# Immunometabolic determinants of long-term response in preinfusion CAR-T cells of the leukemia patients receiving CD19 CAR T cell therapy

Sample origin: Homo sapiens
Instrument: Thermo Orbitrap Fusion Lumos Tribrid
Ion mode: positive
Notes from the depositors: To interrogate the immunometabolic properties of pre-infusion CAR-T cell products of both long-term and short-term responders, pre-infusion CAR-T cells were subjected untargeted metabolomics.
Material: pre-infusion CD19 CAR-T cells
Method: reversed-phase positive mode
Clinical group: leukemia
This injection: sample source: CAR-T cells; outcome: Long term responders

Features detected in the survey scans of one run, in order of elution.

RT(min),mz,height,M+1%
1.37,147.1128,2.0e5,-
1.38,125.9862,3.6e5,-
1.39,141.0658,9.4e5,-
1.39,135.9453,8.7e5,-
1.40,136.9531,2.7e5,-
1.41,113.9636,6.6e5,-
1.41,107.9504,2.6e5,-
1.41,249.1082,2.1e5,-
1.43,174.0386,9.5e5,-
1.43,378.9621,2.5e5,-
1.43,172.1080,1.7e5,-
1.43,177.0399,1.6e5,-
1.44,369.0073,1.2e6,-
1.44,135.9452,9.0e5,-
1.44,693.0425,7.8e5,25
1.44,466.9840,4.1e5,-
1.44,445.0021,3.6e5,-
1.44,423.9603,2.8e5,-
1.44,139.0389,2.4e5,-
1.44,213.0159,2.4e5,-
1.44,476.9391,2.2e5,-
1.44,190.0127,2.1e5,-
1.44,715.0248,2.0e5,-
1.44,362.9998,1.9e5,-
1.44,140.0705,1.7e5,-
1.45,137.1324,1.1e6,-
1.45,118.9426,6.9e5,-
1.45,125.0364,5.5e5,-
1.45,381.0005,3.0e5,-
1.46,277.1030,1.3e6,-
1.46,163.9402,4.9e5,-
1.46,488.9660,2.8e5,-
1.46,177.9564,1.7e5,-
1.48,112.0505,1.3e6,-
1.48,338.1452,1.1e6,-
1.48,244.0929,9.2e5,-
1.48,281.0898,2.4e5,-
1.48,360.1270,1.7e5,-
1.49,127.1334,1.2e6,-
1.49,266.0748,7.9e5,-
1.49,170.1003,7.8e5,-
1.49,254.0885,3.1e5,-
1.49,484.2477,2.8e5,-
1.49,202.0877,2.6e5,-
1.49,137.0709,2.4e5,-
1.49,226.0608,2.4e5,-
1.50,113.0344,8.6e5,-
1.50,213.0305,5.0e5,-
1.50,224.0682,2.8e5,-
1.50,228.2225,2.4e5,-
1.50,132.1212,1.8e5,-
1.52,484.1166,6.5e5,18
1.53,392.0344,5.8e5,-
1.53,242.5621,5.6e5,-
1.53,739.0977,3.5e5,-
1.53,499.9665,3.0e5,-
1.53,135.0804,2.4e5,-
1.53,490.0117,2.0e5,-
1.54,717.1148,1.1e6,-
1.54,162.0760,5.9e5,-
1.54,178.2835,4.7e5,-
1.54,1042.1946,3.9e5,69
1.54,473.4409,3.2e5,35
1.54,542.0687,2.8e5,-
1.54,446.9875,2.6e5,-
1.54,202.0888,2.5e5,-
1.54,401.9891,2.5e5,-
1.54,146.0925,2.5e5,-
1.54,150.0550,2.3e5,-
1.54,404.0278,2.1e5,-
1.55,113.0345,1.1e6,-
1.55,139.0501,9.8e5,-
1.55,130.0498,8.4e5,-
1.55,718.0996,5.4e5,-
1.55,207.0434,3.2e5,-
1.55,358.1041,3.1e5,-
1.55,1059.1821,2.2e5,-
1.55,130.0862,2.2e5,-
1.55,198.1574,1.7e5,-
1.55,303.2172,1.7e5,-
1.55,355.0956,1.7e5,-
1.56,157.0971,1.5e6,-
1.56,174.1488,1.0e6,-
1.56,712.1126,1.0e6,-
1.56,727.1231,6.4e5,-
1.56,155.0815,5.4e5,-
1.56,733.1102,5.2e5,-
1.56,262.1750,4.3e5,-
1.56,332.5618,3.9e5,66
1.56,146.0271,3.6e5,-
1.56,665.1153,3.5e5,-
1.56,664.1162,3.4e5,-
1.56,119.0352,3.2e5,-
1.56,153.0407,3.1e5,-
1.56,174.9915,2.9e5,-
1.56,168.0654,2.9e5,-
1.56,179.0486,2.9e5,-
1.56,157.0351,2.1e5,-
1.56,365.0492,2.1e5,-
1.56,291.0648,1.9e5,-
1.56,213.0869,1.8e5,-
1.56,140.0705,1.7e5,-
1.57,386.0472,1.5e6,12
1.57,330.0731,1.5e6,10
1.57,371.0365,1.1e6,14
1.57,656.1382,2.7e5,-
1.57,734.0939,2.4e5,-
1.57,233.0591,1.8e5,-
1.58,150.0584,1.2e6,-
1.58,295.0664,1.1e6,-
1.58,102.1277,6.9e5,-
1.58,138.0427,6.4e5,-
1.58,175.0017,3.4e5,-
1.59,126.0550,5.5e5,-
1.60,131.0523,5.1e5,-
1.61,169.0607,2.4e5,-
1.62,113.9636,1.0e6,-
1.62,113.1072,6.3e5,-
1.62,184.9857,1.8e5,-
1.62,176.9720,1.7e5,-
1.63,139.9821,9.7e5,-
1.63,223.9885,1.8e5,-
1.64,110.0086,1.7e5,-
1.65,113.0345,8.0e5,-
1.65,186.9564,4.1e5,-
1.65,128.9507,4.0e5,-
1.65,182.9853,3.5e5,-
1.65,130.9664,2.7e5,-
1.67,113.9636,1.0e6,-
1.67,128.0192,3.1e5,-
1.67,116.0526,2.2e5,-
1.69,132.0369,7.2e5,-
1.69,577.1262,1.9e5,-
1.70,348.9559,2.2e5,-
1.70,253.0169,1.8e5,-
1.70,453.0401,1.6e5,-
1.71,126.0549,5.6e5,-
1.71,281.0119,3.1e5,-
1.71,114.0264,3.0e5,-
1.71,265.0343,2.2e5,-
1.72,179.0490,1.5e6,9
1.72,137.1324,1.1e6,-
1.72,417.0696,8.9e5,17
1.72,113.0345,8.3e5,-
1.72,431.0585,6.8e5,-
1.72,292.0054,5.8e5,-
1.72,437.0281,5.1e5,-
1.72,247.0076,4.4e5,-
1.72,529.0352,4.0e5,-
1.72,133.0433,3.6e5,-
1.72,138.0548,2.9e5,-
1.72,129.0182,2.8e5,-
1.72,150.0479,2.1e5,-
1.72,415.0804,2.1e5,-
1.72,545.0072,2.0e5,-
1.72,469.0126,1.8e5,-
1.73,197.0594,1.5e6,7
1.73,141.0151,1.4e6,-
1.73,132.0370,1.3e6,8
1.73,131.0307,1.2e6,-
1.73,447.0300,1.1e6,14
1.73,241.0234,1.1e6,-
1.73,415.0936,9.6e5,18
1.73,402.0331,8.0e5,15
1.73,295.9765,7.8e5,-
1.73,160.0319,7.3e5,-
1.73,151.0540,6.9e5,-
1.73,140.0088,5.9e5,14
1.73,235.0154,4.9e5,-
1.73,130.0244,4.8e5,-
1.73,178.2856,4.2e5,-
1.73,113.0202,4.0e5,-
1.73,627.1104,3.2e5,-
1.73,437.0754,3.0e5,-
1.73,142.0214,2.9e5,-
1.73,296.9842,2.8e5,-
1.73,112.0139,2.8e5,-
1.73,424.0152,2.8e5,-
1.73,216.0329,2.5e5,-
1.73,459.0577,2.4e5,-
1.73,459.0100,2.2e5,-
1.73,223.9917,2.2e5,-
1.74,218.0351,6.6e5,-
1.74,267.0230,2.7e5,-
1.74,205.9809,2.5e5,-
1.75,303.9581,2.5e5,-
1.75,213.0798,2.4e5,-
1.75,446.9324,1.8e5,-
1.75,405.2091,1.6e5,-
1.76,109.1011,4.8e5,-
1.78,215.0162,9.4e5,-
1.79,123.1168,3.4e5,-
1.79,210.0609,3.2e5,-
1.84,113.9636,6.9e5,-
1.84,152.0567,6.6e5,-
1.84,123.1167,2.8e5,-
1.85,386.0471,4.6e5,-
1.86,137.1324,1.1e6,-
1.86,124.0393,6.5e5,-
1.87,153.1274,1.2e6,-
1.87,131.0522,5.4e5,-
1.87,159.0652,2.1e5,-
1.87,145.0608,2.0e5,-
1.88,135.9453,8.1e5,-
1.89,137.1323,9.8e5,-
1.89,150.0584,3.0e5,-
1.90,371.0367,4.0e5,-
1.90,123.1168,3.4e5,-
1.90,473.4440,2.4e5,-
1.91,349.0545,1.5e6,18
1.91,114.0549,6.6e5,-
1.91,430.0894,2.6e5,-
1.92,108.0443,1.8e5,-
1.93,125.9862,3.9e5,-
1.93,610.1839,1.9e5,-
1.96,330.0731,4.4e5,-
1.97,113.0345,8.9e5,-
1.99,135.9453,9.1e5,-
1.99,124.0393,6.7e5,-
2.00,473.4398,3.0e5,-
2.01,125.0363,6.5e5,-
2.02,159.0277,1.5e6,-
2.02,118.9426,8.5e5,-
2.02,125.0709,3.6e5,-
2.02,138.0427,2.4e5,-
2.02,295.0664,2.1e5,-
2.04,132.0369,6.2e5,-
2.04,224.0682,2.9e5,-
2.05,133.0431,2.2e5,-
2.06,137.1324,1.1e6,-
2.06,130.0498,7.8e5,-
2.06,154.0499,1.8e5,-
2.07,113.0596,3.8e5,-
2.07,459.0100,1.8e5,-
2.07,545.0071,1.6e5,-
2.08,145.0680,7.0e5,-
2.08,129.0658,6.4e5,-
2.08,473.4414,2.9e5,-
2.08,213.0870,2.6e5,-
2.08,114.0264,2.6e5,-
2.08,332.9832,1.9e5,-
2.08,469.0122,1.7e5,-
2.09,141.0151,1.2e6,-
2.09,137.1324,1.2e6,-
2.09,132.0370,1.1e6,-
2.09,197.0594,1.1e6,8
2.09,179.0489,1.1e6,-
2.09,131.0307,1.0e6,-
2.09,417.0695,9.7e5,-
2.09,241.0234,7.5e5,-
2.09,160.0319,7.4e5,-
2.09,437.0282,4.1e5,-
2.09,296.9842,3.9e5,-
2.09,133.0433,3.5e5,-
2.09,627.1103,2.9e5,-
2.09,216.0329,2.6e5,-
2.09,112.0139,2.5e5,-
2.09,223.9916,2.3e5,-
2.09,424.0151,2.2e5,-
2.09,265.0343,2.2e5,-
2.09,415.0805,2.2e5,-
2.10,446.0231,1.5e6,-
2.10,295.9765,1.2e6,-
2.10,447.0300,1.1e6,16
2.10,402.0331,7.2e5,-
2.10,415.0937,7.1e5,17
2.10,151.0540,6.3e5,-
2.10,431.0585,5.7e5,-
2.10,140.0088,5.6e5,-
2.10,130.0245,4.8e5,-
2.10,113.0202,3.6e5,-
2.10,529.0353,3.4e5,-
2.10,292.0054,2.5e5,-
2.10,267.0230,2.3e5,-
2.10,213.0797,2.2e5,-
2.10,205.9809,2.2e5,-
2.11,218.0351,5.6e5,-
2.11,281.0119,3.5e5,-
2.11,235.0154,3.3e5,-
2.11,178.2863,2.8e5,-
2.11,150.0478,2.6e5,-
2.11,437.0755,2.3e5,-
2.12,131.0308,8.9e5,-
2.12,129.0182,2.9e5,-
2.13,215.0162,6.8e5,-
2.13,210.0609,2.8e5,-
2.13,428.0367,2.5e5,-
2.13,441.9982,1.6e5,-
2.14,355.0440,1.7e5,-
2.15,371.0736,5.1e5,-
2.16,129.0545,2.1e5,-
2.18,118.9426,7.8e5,-
2.19,113.9636,5.9e5,-
2.19,138.0661,1.7e5,-
2.21,224.0682,2.8e5,-
2.21,179.0704,2.0e5,-
2.21,140.0703,1.8e5,-
2.22,137.1324,1.1e6,16
2.22,327.0083,7.3e5,-
2.22,114.0549,6.3e5,-
2.22,113.9636,6.0e5,-
2.22,131.0523,4.8e5,-
2.22,235.1694,3.7e5,-
2.22,140.0341,2.3e5,-
2.22,143.9969,2.1e5,-
2.23,141.0658,9.1e5,-
2.23,113.0345,8.6e5,-
2.23,213.1485,2.1e5,-
2.24,135.9453,1.0e6,-
2.24,152.0317,1.8e5,-
2.24,140.0706,1.8e5,-
2.25,124.0393,7.3e5,-
2.26,113.1072,6.7e5,-
2.27,129.0545,2.2e5,-
2.29,201.1234,2.6e5,-
2.30,118.9426,9.0e5,-
2.31,116.9661,7.7e5,-
2.31,225.0671,1.9e5,-
2.31,302.0588,1.6e5,-
2.33,131.0523,4.9e5,-
2.35,135.9453,1.1e6,-
2.35,113.9636,6.9e5,-
2.35,178.2833,3.2e5,-
2.37,118.9426,9.3e5,-
2.39,116.9661,7.5e5,-
2.40,137.1324,1.2e6,-
2.40,126.0549,5.2e5,-
2.40,129.1022,3.7e5,-
2.41,115.0865,5.4e5,-
2.41,122.0964,4.0e5,-
2.42,109.1011,4.4e5,-
2.42,178.2837,3.2e5,-
2.42,188.0919,1.7e5,-
2.44,135.9453,1.2e6,-
2.44,137.1324,1.2e6,-
2.46,116.9661,7.1e5,-
2.46,138.0549,3.0e5,-
2.47,125.0363,6.3e5,-
2.48,141.1273,2.1e5,-
2.49,113.1072,6.7e5,-
2.49,473.4419,2.7e5,-
2.52,118.9426,9.6e5,-
2.52,129.0658,6.3e5,-
2.52,114.0549,6.0e5,-
2.52,331.0022,2.6e5,-
2.53,137.1324,1.3e6,-
2.53,126.0549,6.0e5,-
2.53,371.0657,1.9e5,-
2.54,136.0215,2.0e5,-
2.54,213.9226,1.9e5,-
2.55,268.9784,9.6e5,-
2.55,130.0498,7.7e5,-
2.56,135.9453,1.1e6,-
2.56,285.0097,8.7e5,-
2.56,116.9661,7.3e5,-
2.56,131.0522,4.6e5,-
2.58,147.0441,2.0e5,-
2.59,125.0363,5.7e5,-
2.59,115.0501,5.0e5,-
2.59,536.1653,3.8e5,-
2.60,113.1072,6.2e5,-
2.61,113.0345,1.1e6,-
2.61,111.0552,4.7e5,-
2.61,137.0790,1.9e5,-
2.62,371.1369,2.0e5,-
2.63,104.0420,8.1e5,-
2.64,137.1324,1.2e6,-
2.64,105.0484,1.0e6,-
2.64,115.0865,4.9e5,-
2.65,113.0345,1.1e6,-
2.65,130.0498,8.1e5,-
2.65,103.0358,6.5e5,-
2.65,127.0502,3.6e5,-
2.65,111.1168,2.3e5,-
2.65,333.9991,1.7e5,-
2.66,181.0261,5.3e5,-
2.66,211.9915,3.5e5,-
2.66,221.9761,3.4e5,-
2.66,123.1168,3.1e5,-
2.66,112.0392,2.8e5,-
2.66,300.0796,1.9e5,-
2.67,185.0340,4.6e5,-
2.67,371.0793,4.6e5,-
2.67,194.9889,2.0e5,-
2.67,204.9732,1.7e5,-
2.68,137.1324,1.2e6,-
2.68,125.0363,5.9e5,-
2.68,197.0271,2.4e5,-
2.68,129.0546,2.1e5,-
2.68,202.0887,1.8e5,-
2.69,227.2190,1.7e6,-
2.69,420.0739,7.7e5,-
2.69,316.0329,7.4e5,-
2.69,371.1290,5.4e5,-
2.69,224.0682,3.3e5,-
2.69,107.0855,3.2e5,-
2.69,178.2863,2.6e5,-
2.69,376.0958,2.0e5,-
2.69,298.0227,1.7e5,-
2.70,103.0359,8.5e5,-
